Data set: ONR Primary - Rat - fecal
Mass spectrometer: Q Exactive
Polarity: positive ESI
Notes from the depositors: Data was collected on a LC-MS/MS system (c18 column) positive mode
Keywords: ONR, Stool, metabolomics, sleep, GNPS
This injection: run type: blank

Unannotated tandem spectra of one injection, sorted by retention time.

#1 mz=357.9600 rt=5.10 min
72.9334:60 88.0217:999 90.9767:125 124.1006:68 159.8223:68 201.9188:72 316.9312:150

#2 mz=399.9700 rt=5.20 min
86.0060:132 99.9103:31 130.0321:999 186.7736:38 232.0142:34 236.1320:31 312.1278:36 334.2083:34 358.9394:265

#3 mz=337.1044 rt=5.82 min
67.9664:27 68.0133:33 93.9913:30 191.8025:35 248.0571:30 337.1044:999

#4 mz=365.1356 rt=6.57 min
79.9857:34 87.1187:34 184.8892:47 199.1826:33 365.1364:999

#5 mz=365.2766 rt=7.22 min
80.9480:51 84.0058:65 156.8548:45 184.8889:355 221.7681:46 282.2790:67 322.2726:56 323.2757:595 324.2778:206 365.2779:999

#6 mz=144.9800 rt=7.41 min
62.9294:172 103.9555:117 120.9649:15 121.9661:999 122.9695:11 144.9821:53

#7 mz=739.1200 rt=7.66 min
57.0703:255 59.9907:130 116.0527:631 172.1154:999 401.0214:278 646.1438:33

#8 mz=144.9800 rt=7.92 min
62.9294:189 103.9555:126 120.9648:12 121.9660:999 122.9707:12 144.9820:53

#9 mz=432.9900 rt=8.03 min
57.0703:533 59.9907:245 90.9765:24 112.0515:11 116.0528:999 117.0565:14 172.1153:999 173.1194:53 393.0595:17 432.9957:42

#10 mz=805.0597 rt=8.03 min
57.0704:263 59.9907:165 96.1166:14 108.9464:15 116.0527:655 117.0561:32 118.0485:16 172.1154:999 173.1180:82 174.1111:23 215.7710:16 432.9947:90 433.9941:22 434.9931:153 473.1022:71

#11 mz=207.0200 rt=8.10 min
84.9457:11 84.9598:14 115.9641:999 116.9723:52 133.9746:327 138.9801:23 156.9908:45 165.9911:81 184.0014:130

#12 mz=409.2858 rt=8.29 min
128.0139:291 163.1812:20 282.2787:340 409.2859:999
